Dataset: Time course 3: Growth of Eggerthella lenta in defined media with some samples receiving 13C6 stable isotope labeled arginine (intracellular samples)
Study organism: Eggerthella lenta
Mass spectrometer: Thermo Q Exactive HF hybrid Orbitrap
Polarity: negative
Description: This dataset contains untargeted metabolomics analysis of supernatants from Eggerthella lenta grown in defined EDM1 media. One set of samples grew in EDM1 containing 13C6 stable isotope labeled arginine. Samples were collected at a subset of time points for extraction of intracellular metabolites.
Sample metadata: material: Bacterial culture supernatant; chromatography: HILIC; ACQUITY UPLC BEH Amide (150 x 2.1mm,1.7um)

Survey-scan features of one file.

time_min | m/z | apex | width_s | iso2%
7.68 | 217.9955 | 2.6e4 | 7 | -
7.68 | 792.8609 | 2.5e4 | 4 | -
7.68 | 193.0700 | 2.3e4 | 12 | -
7.68 | 168.9809 | 2.2e4 | 13 | -
7.68 | 84.9907 | 2.1e4 | 5 | -
7.68 | 170.0127 | 2.1e4 | 6 | -
7.68 | 128.0084 | 2.0e4 | 30 | -
7.68 | 442.9750 | 1.9e4 | 4 | -
7.68 | 173.0931 | 1.5e4 | 5 | -
7.68 | 89.9410 | 1.4e4 | 5 | -
7.69 | 184.0590 | 1.2e5 | 6 | -
7.69 | 188.0565 | 1.1e5 | 10 | -
7.69 | 94.9806 | 6.0e4 | 17 | -
7.69 | 288.0780 | 3.6e4 | 6 | -
7.69 | 226.9891 | 3.5e4 | 5 | -
7.69 | 213.9815 | 3.1e4 | 9 | -
7.69 | 253.1170 | 2.2e4 | 4 | -
7.69 | 91.0002 | 2.0e4 | 10 | -
7.69 | 255.1331 | 1.9e4 | 4 | -
7.69 | 207.0512 | 1.6e4 | 36 | -
7.69 | 117.0687 | 1.4e4 | 5 | -
7.70 | 216.0990 | 1.3e5 | 10 | -
7.70 | 146.0459 | 9.6e4 | 11 | -
7.70 | 181.0718 | 8.9e4 | 6 | -
7.70 | 187.0724 | 8.6e4 | 10 | -
7.70 | 217.0047 | 6.4e4 | 6 | -
7.70 | 374.0623 | 5.9e4 | 5 | -
7.70 | 182.0435 | 5.7e4 | 7 | -
7.70 | 328.0563 | 5.2e4 | 6 | -
7.70 | 209.0667 | 4.5e4 | 6 | -
7.70 | 160.0615 | 3.4e4 | 6 | -
7.70 | 258.9785 | 3.2e4 | 6 | -
7.70 | 468.8973 | 3.2e4 | 7 | -
7.70 | 112.9913 | 3.1e4 | 8 | -
7.70 | 287.9561 | 3.0e4 | 12 | -
7.70 | 286.9574 | 2.6e4 | 11 | -
7.70 | 536.8848 | 2.4e4 | 6 | -
7.70 | 214.9890 | 2.2e4 | 5 | -
7.70 | 133.9308 | 2.2e4 | 4 | -
7.70 | 443.1369 | 2.1e4 | 4 | -
7.70 | 604.8723 | 2.0e4 | 6 | -
7.70 | 442.0297 | 1.9e4 | 4 | -
7.70 | 372.9723 | 1.9e4 | 5 | -
7.70 | 372.0469 | 1.7e4 | 5 | -
7.70 | 446.0612 | 1.7e4 | 6 | -
7.70 | 179.0561 | 1.5e4 | 6 | -
7.70 | 442.8945 | 1.5e4 | 8 | -
7.70 | 134.9386 | 1.5e4 | 4 | -
7.70 | 672.8604 | 1.4e4 | 5 | -
7.70 | 166.9838 | 1.4e4 | 11 | -
7.71 | 328.0366 | 2.1e5 | 4 | -
7.71 | 87.9254 | 1.8e5 | 5 | -
7.71 | 399.1100 | 1.4e5 | 4 | -
7.71 | 443.1000 | 1.3e5 | 3 | -
7.71 | 286.0622 | 1.2e5 | 6 | -
7.71 | 401.1258 | 7.4e4 | 4 | -
7.71 | 112.9627 | 7.1e4 | 5 | -
7.71 | 146.0823 | 7.0e4 | 11 | -
7.71 | 112.9889 | 6.4e4 | 6 | -
7.71 | 156.0779 | 3.9e4 | 6 | -
7.71 | 443.1202 | 3.9e4 | 4 | -
7.71 | 202.9888 | 3.7e4 | 5 | -
7.71 | 284.0468 | 3.7e4 | 4 | -
7.71 | 397.0945 | 3.6e4 | 3 | -
7.71 | 104.9280 | 3.4e4 | 6 | -
7.71 | 212.9893 | 3.3e4 | 6 | -
7.71 | 298.0627 | 3.0e4 | 6 | -
7.71 | 117.0557 | 2.3e4 | 27 | -
7.71 | 398.0399 | 2.2e4 | 6 | -
7.71 | 355.1203 | 1.8e4 | 5 | -
7.71 | 285.9566 | 1.7e4 | 8 | -
7.71 | 304.9854 | 1.6e4 | 11 | -
7.71 | 101.0244 | 1.6e4 | 21 | -
7.71 | 188.0000 | 1.5e4 | 13 | -
7.73 | 516.1892 | 7.3e4 | 3 | -
7.73 | 514.1737 | 4.3e4 | 4 | -
7.73 | 449.1480 | 2.5e4 | 6 | -
7.73 | 374.9069 | 1.9e4 | 6 | -
7.73 | 372.0630 | 1.5e4 | 4 | -
7.74 | 129.9757 | 2.1e5 | 4 | -
7.74 | 119.0349 | 2.0e5 | 11 | -
7.74 | 303.0053 | 6.4e4 | 4 | -
7.74 | 332.9221 | 4.7e4 | 9 | -
7.74 | 300.9898 | 4.3e4 | 4 | -
7.74 | 289.9570 | 3.9e4 | 11 | -
7.74 | 400.9096 | 3.6e4 | 7 | -
7.74 | 306.9193 | 3.3e4 | 9 | -
7.74 | 202.9351 | 3.2e4 | 7 | -
7.74 | 196.9786 | 2.8e4 | 5 | -
7.74 | 283.9583 | 2.4e4 | 11 | -
7.74 | 199.9942 | 2.1e4 | 8 | -
7.74 | 288.9578 | 2.0e4 | 10 | -
7.74 | 291.9590 | 1.7e4 | 10 | -
7.74 | 172.0252 | 1.7e4 | 6 | -
7.75 | 198.9943 | 1.9e5 | 10 | -
7.75 | 259.9865 | 4.6e4 | 7 | -
7.75 | 238.9318 | 2.8e4 | 9 | -
7.75 | 165.0225 | 2.7e4 | 6 | -
7.75 | 199.0337 | 2.4e4 | 4 | -
7.75 | 320.8910 | 1.8e4 | 19 | -
7.75 | 91.0077 | 1.8e4 | 3 | -
7.76 | 190.8884 | 3.7e4 | 12 | -
7.76 | 357.0636 | 3.1e4 | 9 | -
7.76 | 120.0124 | 2.4e4 | 8 | -
7.76 | 201.0492 | 2.0e4 | 5 | -
7.76 | 236.9530 | 1.6e4 | 16 | -
7.78 | 90.9871 | 4.3e4 | 4 | -
7.78 | 211.0014 | 3.6e4 | 4 | -
7.78 | 394.8909 | 3.0e4 | 15 | -
7.78 | 188.8877 | 2.3e4 | 12 | -
7.78 | 327.9740 | 1.4e4 | 11 | -
7.79 | 129.9758 | 1.7e5 | 24 | -
7.79 | 130.0509 | 1.7e5 | 15 | -
7.79 | 115.8973 | 8.1e4 | 6 | -
7.79 | 202.9291 | 7.5e4 | 22 | -
7.79 | 262.0021 | 6.2e4 | 11 | -
7.79 | 260.0500 | 3.7e4 | 12 | -
7.79 | 269.9952 | 2.8e4 | 7 | -
7.79 | 311.0476 | 2.5e4 | 12 | -
7.79 | 217.0442 | 2.1e4 | 3 | -
7.79 | 158.0459 | 1.9e4 | 7 | -
7.79 | 156.0125 | 1.4e4 | 31 | -
7.80 | 171.9470 | 5.9e4 | 11 | -
7.80 | 331.9962 | 3.3e4 | 9 | -
7.80 | 136.8630 | 2.7e4 | 11 | -
7.80 | 130.9365 | 1.9e4 | 8 | -
7.80 | 98.9491 | 1.6e4 | 26 | -
7.80 | 219.9502 | 1.5e4 | 9 | -
7.80 | 256.0008 | 1.4e4 | 11 | -
7.81 | 243.0599 | 6.8e4 | 15 | -
7.81 | 184.9159 | 4.9e4 | 26 | -
7.81 | 171.9318 | 4.3e4 | 27 | -
7.81 | 229.9524 | 3.7e4 | 11 | -
7.81 | 181.0289 | 3.5e4 | 3 | -
7.81 | 175.9246 | 2.7e4 | 26 | -
7.81 | 202.0358 | 2.4e4 | 3 | -
7.81 | 189.8890 | 2.1e4 | 20 | -
7.81 | 252.9037 | 1.9e4 | 14 | -
7.81 | 158.9391 | 1.5e4 | 12 | -
7.81 | 84.0091 | 1.5e4 | 7 | -
7.81 | 128.0089 | 1.4e4 | 8 | -
7.81 | 163.0613 | 1.4e4 | 11 | -
7.81 | 128.0717 | 1.4e4 | 26 | -
7.82 | 129.0194 | 7.3e4 | 16 | -
7.82 | 258.9160 | 5.6e4 | 25 | -
7.82 | 274.9978 | 5.6e4 | 18 | -
7.82 | 326.9035 | 5.3e4 | 26 | -
7.82 | 201.9576 | 3.7e4 | 9 | -
7.82 | 225.8975 | 3.1e4 | 24 | -
7.82 | 144.9165 | 2.4e4 | 5 | -
7.82 | 100.9297 | 2.1e4 | 16 | -
7.82 | 144.0455 | 2.0e4 | 31 | -
7.82 | 224.9087 | 2.0e4 | 12 | -
7.82 | 156.0302 | 1.7e4 | 9 | -
7.82 | 112.0404 | 1.7e4 | 16 | -
7.82 | 118.9326 | 1.6e4 | 8 | -
7.82 | 116.0123 | 1.4e4 | 26 | -
7.83 | 259.9959 | 1.6e5 | 4 | -
7.83 | 243.0058 | 7.6e4 | 5 | -
7.83 | 104.0353 | 6.2e4 | 4 | -
7.83 | 121.0295 | 5.4e4 | 30 | -
7.83 | 97.0407 | 5.3e4 | 4 | -
7.83 | 274.9438 | 3.8e4 | 4 | -
7.83 | 147.0411 | 3.8e4 | 3 | -
7.83 | 147.9270 | 2.3e4 | 27 | -
7.83 | 103.0401 | 2.1e4 | 6 | -
7.85 | 159.0411 | 5.6e4 | 4 | -
7.86 | 217.0942 | 1.9e5 | 3 | -
7.86 | 280.0899 | 9.6e4 | 3 | -
7.86 | 174.0884 | 7.4e4 | 3 | -
7.86 | 131.0825 | 3.6e4 | 3 | -
7.86 | 285.0818 | 3.3e4 | 3 | -
7.86 | 253.0711 | 3.2e4 | 3 | -
7.87 | 188.9333 | 2.6e4 | 25 | -
7.88 | 144.8905 | 4.8e4 | 3 | -
7.88 | 159.9392 | 2.1e4 | 23 | -
7.88 | 174.9297 | 1.5e4 | 27 | -
7.89 | 98.9392 | 1.9e5 | 24 | 13
7.89 | 118.9242 | 8.2e4 | 25 | -
7.89 | 100.9153 | 6.2e4 | 25 | -
7.89 | 118.9268 | 5.4e4 | 30 | -
7.89 | 115.9162 | 4.0e4 | 16 | -
7.89 | 312.8365 | 3.9e4 | 9 | -
7.89 | 102.9488 | 3.7e4 | 54 | -
7.89 | 144.9169 | 2.3e4 | 19 | -
7.89 | 256.8466 | 2.1e4 | 21 | -
7.89 | 183.9343 | 1.7e4 | 21 | -
7.89 | 175.9303 | 1.6e4 | 18 | -
7.91 | 114.9341 | 1.1e5 | 60 | -
7.91 | 223.9087 | 1.1e5 | 24 | -
7.91 | 177.9031 | 1.0e5 | 24 | -
7.91 | 115.9441 | 9.5e4 | 9 | -
7.91 | 146.9216 | 9.0e4 | 25 | -
7.91 | 100.9523 | 6.4e4 | 13 | -
7.91 | 273.8912 | 6.2e4 | 24 | -
7.91 | 195.9058 | 5.5e4 | 24 | -
7.91 | 115.9254 | 4.7e4 | 22 | -
7.91 | 146.9275 | 4.0e4 | 26 | -
7.91 | 207.9312 | 2.7e4 | 24 | -
7.91 | 144.9304 | 2.3e4 | 10 | -
7.91 | 164.8976 | 2.2e4 | 21 | -
7.91 | 144.9432 | 1.7e4 | 24 | -
7.91 | 172.0252 | 1.7e4 | 7 | -
7.91 | 328.8105 | 1.6e4 | 11 | -
7.91 | 196.9032 | 1.6e4 | 18 | -
7.91 | 237.8713 | 1.4e4 | 24 | -
7.92 | 144.9562 | 4.7e4 | 13 | -
7.92 | 174.0408 | 4.0e4 | 8 | -
7.92 | 115.9283 | 1.8e4 | 6 | -
7.92 | 208.0020 | 1.7e4 | 6 | -
7.92 | 328.9041 | 1.4e4 | 18 | -
7.94 | 144.9180 | 1.5e4 | 11 | -
7.95 | 221.9515 | 3.1e4 | 4 | -
7.95 | 200.8590 | 2.5e4 | 18 | -
7.95 | 201.9651 | 2.5e4 | 4 | -
7.95 | 121.9046 | 2.2e4 | 21 | -
7.97 | 171.0412 | 2.3e4 | 3 | -
7.97 | 201.0520 | 2.3e4 | 3 | -
7.97 | 240.8710 | 2.0e4 | 23 | -
7.97 | 238.8701 | 1.8e4 | 13 | -
7.97 | 212.0176 | 1.4e4 | 14 | -
7.99 | 267.0080 | 5.0e4 | 8 | -
7.99 | 115.9162 | 2.9e4 | 10 | -
7.99 | 170.8709 | 2.4e4 | 16 | -
7.99 | 100.9380 | 2.2e4 | 4 | -
7.99 | 250.0053 | 1.8e4 | 6 | -
7.99 | 126.8810 | 1.6e4 | 19 | -
7.99 | 260.9164 | 1.6e4 | 19 | -
7.99 | 393.0072 | 1.4e4 | 3 | -
8.00 | 116.9063 | 2.8e4 | 15 | -
8.00 | 165.0751 | 1.7e4 | 29 | -
8.00 | 193.0700 | 1.5e4 | 11 | -
8.01 | 137.8918 | 2.4e4 | 19 | -
8.03 | 187.1088 | 6.3e4 | 4 | -
8.03 | 287.0523 | 5.3e4 | 3 | -
8.03 | 259.1302 | 4.7e4 | 4 | -
8.03 | 233.9707 | 4.1e4 | 3 | -
8.03 | 100.9369 | 3.4e4 | 11 | -
8.03 | 170.9630 | 2.1e4 | 3 | -
8.03 | 212.0196 | 1.5e4 | 14 | -
8.04 | 100.9531 | 4.8e4 | 11 | -
8.04 | 197.9632 | 4.6e4 | 24 | -
8.04 | 93.0079 | 3.6e4 | 37 | -
8.04 | 131.0906 | 3.6e4 | 28 | -
8.04 | 132.9002 | 3.3e4 | 20 | -
8.04 | 285.9088 | 2.9e4 | 23 | -
8.04 | 91.0004 | 2.2e4 | 14 | -
8.04 | 212.9109 | 1.9e4 | 19 | -
8.04 | 162.9399 | 1.9e4 | 12 | -
8.04 | 113.0085 | 1.8e4 | 11 | -
8.05 | 164.9570 | 2.9e4 | 24 | -
8.05 | 192.9114 | 1.9e4 | 21 | -
8.06 | 118.9327 | 1.7e4 | 14 | -
8.06 | 146.9995 | 1.5e4 | 16 | -
8.07 | 121.9440 | 3.3e4 | 22 | -
8.07 | 207.9187 | 2.3e4 | 12 | -
8.07 | 88.0405 | 2.1e4 | 24 | -
8.07 | 174.8872 | 1.9e4 | 19 | -
8.08 | 216.8538 | 4.0e4 | 31 | -
8.08 | 160.8420 | 3.7e4 | 12 | -
8.08 | 346.9935 | 3.2e4 | 3 | -
8.08 | 109.0295 | 3.0e4 | 60 | -
8.08 | 144.8900 | 2.9e4 | 8 | -
8.08 | 173.0069 | 2.9e4 | 13 | -
8.08 | 316.9094 | 2.3e4 | 9 | -
8.08 | 178.9033 | 2.1e4 | 21 | -
8.08 | 204.9445 | 2.0e4 | 11 | -
8.08 | 342.8774 | 1.9e4 | 13 | -
8.08 | 274.8910 | 1.8e4 | 22 | -
8.08 | 216.8769 | 1.4e4 | 7 | -
8.08 | 196.8772 | 1.4e4 | 18 | -
8.10 | 213.8799 | 2.1e5 | 18 | -
8.10 | 163.8974 | 1.8e5 | 22 | -
8.10 | 136.8917 | 1.8e5 | 19 | -
8.10 | 132.8679 | 8.4e4 | 25 | -
8.10 | 119.9470 | 8.4e4 | 22 | -
8.10 | 115.9229 | 7.9e4 | 3 | -
8.10 | 255.8223 | 7.7e4 | 6 | -
8.10 | 165.8944 | 7.1e4 | 21 | -
8.10 | 257.8194 | 7.0e4 | 6 | -
8.10 | 160.9355 | 6.9e4 | 23 | -
8.10 | 192.9288 | 6.2e4 | 24 | -
8.10 | 119.9075 | 6.2e4 | 21 | -
8.10 | 135.8948 | 6.1e4 | 19 | -
8.10 | 153.8686 | 5.5e4 | 12 | -
8.10 | 201.9062 | 5.4e4 | 20 | -
8.10 | 265.8510 | 5.1e4 | 14 | -
8.10 | 192.9002 | 4.4e4 | 20 | -
8.10 | 214.8799 | 4.3e4 | 13 | -
8.10 | 229.9011 | 4.1e4 | 18 | -
8.10 | 219.8455 | 3.7e4 | 6 | -
8.10 | 315.8335 | 3.6e4 | 13 | -
8.10 | 335.8913 | 3.6e4 | 21 | -
8.10 | 215.8687 | 3.4e4 | 16 | -
8.10 | 155.8657 | 3.2e4 | 12 | -
8.10 | 199.8511 | 3.2e4 | 19 | -
8.10 | 325.8624 | 2.7e4 | 18 | -
8.10 | 221.8426 | 2.6e4 | 11 | -
8.10 | 294.8311 | 2.3e4 | 19 | -
8.10 | 229.8744 | 2.3e4 | 19 | -
8.10 | 194.9243 | 2.3e4 | 23 | -
8.10 | 174.9561 | 2.0e4 | 14 | -
8.10 | 90.9336 | 2.0e4 | 24 | -
8.10 | 100.9374 | 2.0e4 | 6 | -
8.10 | 170.8333 | 1.9e4 | 7 | -
8.10 | 189.8581 | 1.6e4 | 12 | -
8.10 | 182.8714 | 1.6e4 | 6 | -
8.10 | 182.8967 | 1.5e4 | 19 | -
8.10 | 207.8370 | 1.4e4 | 14 | -
8.10 | 197.8899 | 1.4e4 | 9 | -
8.11 | 115.8974 | 7.8e4 | 4 | -
8.11 | 215.8768 | 7.3e4 | 19 | -
8.11 | 180.8996 | 5.4e4 | 21 | -
8.11 | 115.9257 | 3.6e4 | 5 | -
8.11 | 162.8391 | 3.4e4 | 11 | -
8.11 | 267.8481 | 3.3e4 | 7 | -
8.11 | 161.9137 | 3.2e4 | 16 | -
8.11 | 317.8305 | 2.7e4 | 11 | -
8.11 | 275.8799 | 2.7e4 | 22 | -
8.11 | 217.0465 | 2.6e4 | 3 | -
8.11 | 217.8657 | 2.5e4 | 16 | -
8.11 | 366.0437 | 2.5e4 | 2 | -
8.11 | 259.8162 | 2.4e4 | 6 | -
8.11 | 91.0071 | 2.3e4 | 16 | -
8.11 | 239.9033 | 2.3e4 | 24 | -
8.11 | 172.8679 | 1.6e4 | 11 | -
8.11 | 116.9333 | 1.6e4 | 24 | -
8.11 | 196.8948 | 1.4e4 | 16 | -
8.14 | 91.0192 | 5.3e4 | 7 | -
8.14 | 91.0074 | 2.3e4 | 4 | -
8.16 | 294.0291 | 1.6e5 | 3 | -
8.16 | 248.9219 | 1.3e5 | 2 | -
8.16 | 74.0245 | 1.0e5 | 4 | -
8.16 | 100.9157 | 3.6e4 | 9 | -
8.16 | 96.9602 | 2.3e4 | 26 | -
8.16 | 245.9475 | 2.3e4 | 5 | -
8.17 | 188.9416 | 1.7e5 | 18 | -
8.17 | 288.9897 | 1.1e5 | 7 | -
8.17 | 201.9734 | 4.2e4 | 8 | -
8.17 | 161.0390 | 3.8e4 | 3 | -
8.18 | 327.0789 | 1.8e5 | 7 | -
8.18 | 259.9790 | 1.6e5 | 7 | -
8.18 | 202.0125 | 1.5e5 | 6 | -
8.18 | 327.0055 | 1.4e5 | 7 | -
8.18 | 254.0259 | 1.3e5 | 12 | -
8.18 | 236.0599 | 1.1e5 | 3 | -
8.18 | 291.0289 | 9.6e4 | 6 | -
8.18 | 288.0254 | 8.3e4 | 4 | -
8.18 | 231.8647 | 8.1e4 | 4 | -
8.18 | 231.9939 | 7.8e4 | 6 | -
8.18 | 262.9735 | 7.2e4 | 8 | -
8.18 | 257.9689 | 6.6e4 | 12 | -
8.18 | 322.0125 | 6.1e4 | 5 | -
8.18 | 332.0320 | 6.0e4 | 5 | -
8.18 | 260.9772 | 5.9e4 | 5 | -
8.18 | 216.0278 | 5.2e4 | 5 | -
8.18 | 343.0527 | 4.4e4 | 5 | -
8.18 | 215.9816 | 4.2e4 | 5 | -
8.18 | 198.9791 | 3.9e4 | 7 | -
8.18 | 84.0091 | 3.3e4 | 7 | -
8.18 | 411.0402 | 2.8e4 | 7 | -
8.19 | 117.6904 | 2.1e5 | 3 | -
8.19 | 130.0509 | 1.6e5 | 16 | -
8.19 | 222.0442 | 1.2e5 | 5 | -
8.19 | 173.0930 | 1.1e5 | 3 | -
8.19 | 478.0746 | 7.5e4 | 6 | -
8.19 | 178.0177 | 6.7e4 | 4 | -
8.19 | 256.0857 | 5.2e4 | 5 | -
8.19 | 133.0507 | 4.5e4 | 8 | -
8.19 | 156.9759 | 4.4e4 | 5 | -
8.19 | 293.1763 | 4.4e4 | 6 | -
8.19 | 174.0772 | 4.3e4 | 3 | -
8.19 | 288.9365 | 4.0e4 | 6 | -
8.19 | 214.0389 | 3.5e4 | 6 | -
8.19 | 522.1276 | 3.3e4 | 5 | -
8.19 | 230.9407 | 3.0e4 | 16 | -
8.19 | 212.9734 | 2.8e4 | 6 | -
8.20 | 378.0375 | 2.0e5 | 5 | -
8.20 | 129.0194 | 1.2e5 | 6 | -
8.20 | 198.0772 | 1.0e5 | 6 | -
8.20 | 325.9975 | 9.6e4 | 6 | -
8.20 | 245.0951 | 9.2e4 | 4 | -
8.20 | 395.0659 | 8.1e4 | 4 | -
8.20 | 256.9848 | 7.9e4 | 6 | -
8.20 | 178.0066 | 5.8e4 | 7 | -
8.20 | 341.0298 | 5.1e4 | 6 | -
8.20 | 329.0031 | 5.1e4 | 7 | -
8.20 | 362.8757 | 4.3e4 | 12 | -
8.20 | 304.0528 | 4.2e4 | 7 | -
8.20 | 87.0088 | 4.2e4 | 20 | -
8.20 | 196.0283 | 3.7e4 | 5 | -
8.20 | 412.0878 | 3.7e4 | 5 | -
8.20 | 286.0266 | 3.4e4 | 3 | -
8.20 | 209.9442 | 3.4e4 | 8 | -
8.20 | 203.1038 | 3.1e4 | 15 | -
8.20 | 285.9377 | 3.1e4 | 6 | -
8.20 | 64.7453 | 3.0e4 | 5 | -
8.20 | 191.9838 | 3.0e4 | 7 | -
8.20 | 228.0702 | 3.0e4 | 30 | -
8.20 | 327.9944 | 2.9e4 | 5 | -
